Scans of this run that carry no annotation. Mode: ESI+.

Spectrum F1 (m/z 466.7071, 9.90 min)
ProductMz, Intensity
129.9895, 72
147.0835, 59
158.9632, 84
195.1147, 72
226.9473, 67
227.0852, 67
240.2734, 69
242.2825, 67
265.9612, 86
271.1569, 100
365.2531, 56
397.2221, 69
463.2737, 66
463.7765, 59
464.3209, 77
464.5096, 59

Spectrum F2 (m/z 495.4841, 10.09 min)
ProductMz, Intensity
158.9674, 9
187.0583, 9
217.9316, 9
226.8994, 10
226.9502, 100
268.2974, 7
288.9207, 9
294.9415, 8
309.2202, 9
309.2867, 9
312.3528, 10
347.8686, 9
362.9273, 10
424.8983, 7
428.2025, 10
429.1666, 8
430.9185, 7
452.4750, 7
455.1344, 7
463.2667, 14
467.9512, 7
471.8000, 12
472.8048, 7
475.0503, 10
475.8747, 8
481.3773, 8
488.0847, 7
489.3604, 8
489.8007, 8
492.3034, 18
492.5460, 14
493.1666, 9
493.2197, 8
493.2703, 9
493.3001, 10
493.5511, 19

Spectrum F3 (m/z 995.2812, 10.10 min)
ProductMz, Intensity
158.9667, 4
216.9223, 3
226.9478, 12
245.1124, 3
245.9449, 4
292.7545, 4
362.9294, 7
365.1124, 4
406.8014, 4
472.9188, 4
474.3242, 3
498.9014, 3
515.7757, 3
518.3685, 5
519.9417, 4
520.4818, 4
520.5742, 4
522.5960, 100
522.7073, 6
523.5985, 43
523.7282, 3
524.5972, 7
524.8263, 4
525.6381, 3
526.3956, 5
530.0818, 4
719.8252, 4
838.1130, 3

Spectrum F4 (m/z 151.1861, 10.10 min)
ProductMz, Intensity
64.9212, 7
91.0524, 8
106.0651, 8
120.0831, 13
121.0858, 17
122.0932, 8
134.0951, 33
135.1035, 100
136.1022, 9

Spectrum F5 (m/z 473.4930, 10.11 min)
ProductMz, Intensity
132.9856, 6
133.0820, 8
147.1465, 7
158.9634, 6
171.0804, 7
172.1101, 9
173.0354, 11
184.8904, 7
205.0843, 8
226.9489, 6
233.9405, 6
249.0682, 52
250.0697, 25
251.0694, 8
265.9724, 8
268.9599, 6
270.9771, 7
276.1476, 6
305.1288, 72
306.1329, 16
324.6974, 6
359.2281, 7
361.1939, 100
362.1965, 12
363.1933, 6
364.1972, 6
417.2552, 79
418.2604, 33
419.2666, 12
435.7717, 6
442.7154, 7
470.2059, 7
470.2793, 7
471.0980, 6
471.2594, 17
471.3228, 6

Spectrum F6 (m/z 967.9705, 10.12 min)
ProductMz, Intensity
226.9496, 7
494.5663, 29
495.2988, 100
495.5664, 12
496.3044, 40
496.3766, 4
497.3018, 8
903.5597, 3

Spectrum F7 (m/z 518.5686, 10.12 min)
ProductMz, Intensity
129.0521, 8
200.9534, 8
226.9467, 12
226.9747, 9
249.0645, 22
266.0633, 8
269.3189, 8
269.8679, 7
270.3090, 12
271.3179, 9
305.1294, 39
306.1335, 7
344.2526, 10
348.0919, 7
361.1926, 96
362.1965, 34
414.2608, 10
417.2525, 21
418.2493, 11
451.3707, 15
471.3717, 6
473.3167, 100
474.3214, 32
475.3306, 20
476.3531, 9
485.2935, 11
486.2715, 8
508.2751, 10
516.4072, 6

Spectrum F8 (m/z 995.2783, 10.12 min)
ProductMz, Intensity
226.9506, 7
362.9261, 3
417.2592, 4
473.3182, 5
518.3753, 6
519.3724, 3
520.5751, 3
522.5981, 100
523.4377, 3
523.5978, 54
524.6019, 14

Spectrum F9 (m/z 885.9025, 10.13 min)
ProductMz, Intensity
158.9617, 9
159.0613, 5
200.9477, 6
216.9256, 6
226.9523, 10
294.8766, 6
294.9484, 6
300.9799, 5
301.1476, 5
302.1375, 6
310.9131, 6
339.1508, 5
352.8901, 5
410.4738, 16
411.3781, 7
411.4679, 9
413.1909, 6
413.2677, 22
414.2664, 11
417.3747, 5
417.4340, 5
430.9084, 14
455.3057, 5
456.3125, 6
475.3200, 7
493.5608, 6
494.5550, 6
495.2977, 100
496.3009, 34
498.8889, 9
512.2892, 5
583.8954, 7
639.4082, 5
749.8160, 6
815.4910, 5
821.1834, 5

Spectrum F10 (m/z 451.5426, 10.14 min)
ProductMz, Intensity
313.1346, 15
325.1314, 15
340.9451, 13
341.1987, 13
358.1917, 12
381.2065, 17
381.3114, 13
384.6878, 16
386.9821, 13
412.2220, 14
412.9941, 13
413.2619, 100
414.2732, 13
418.2638, 17
419.2553, 14
437.2517, 12
439.4723, 12
448.2383, 15
449.1997, 17
449.3318, 9

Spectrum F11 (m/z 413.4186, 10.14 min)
ProductMz, Intensity
109.1002, 100
110.1040, 46
127.1119, 23
175.0463, 19
179.9107, 25
189.0179, 24
190.9016, 20
197.2471, 21
226.9447, 19
245.0629, 17
255.9118, 18
267.2726, 20
277.1007, 19
301.1372, 17
317.7537, 19
343.8761, 21
349.2065, 20
352.2841, 19
395.3688, 19
409.8579, 17
410.4732, 19
411.1995, 25
411.3781, 18
411.4741, 53

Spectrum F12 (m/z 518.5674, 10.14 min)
ProductMz, Intensity
158.9609, 10
207.0639, 12
226.9502, 29
243.9416, 10
249.0655, 29
249.1167, 11
265.1584, 11
265.1811, 10
265.9691, 12
270.3138, 49
280.2632, 11
305.1297, 44
306.1248, 13
315.9437, 13
318.9111, 11
331.1728, 12
361.1944, 17
362.1925, 14
384.8829, 12
414.3499, 11
417.2496, 27
429.3610, 10
447.1772, 10
451.3748, 100
452.3775, 30
456.8695, 14
473.3146, 62
474.3159, 38
477.2916, 11
485.2847, 10
488.8375, 12
503.2998, 13
515.2389, 14
516.5099, 11

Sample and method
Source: Cyanobacteria
Mass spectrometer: maXis
Preparation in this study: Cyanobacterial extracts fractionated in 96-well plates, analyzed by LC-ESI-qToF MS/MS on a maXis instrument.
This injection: method: LC-ESI-qToF MS/MS, maXis
Project: Cyanobacteria
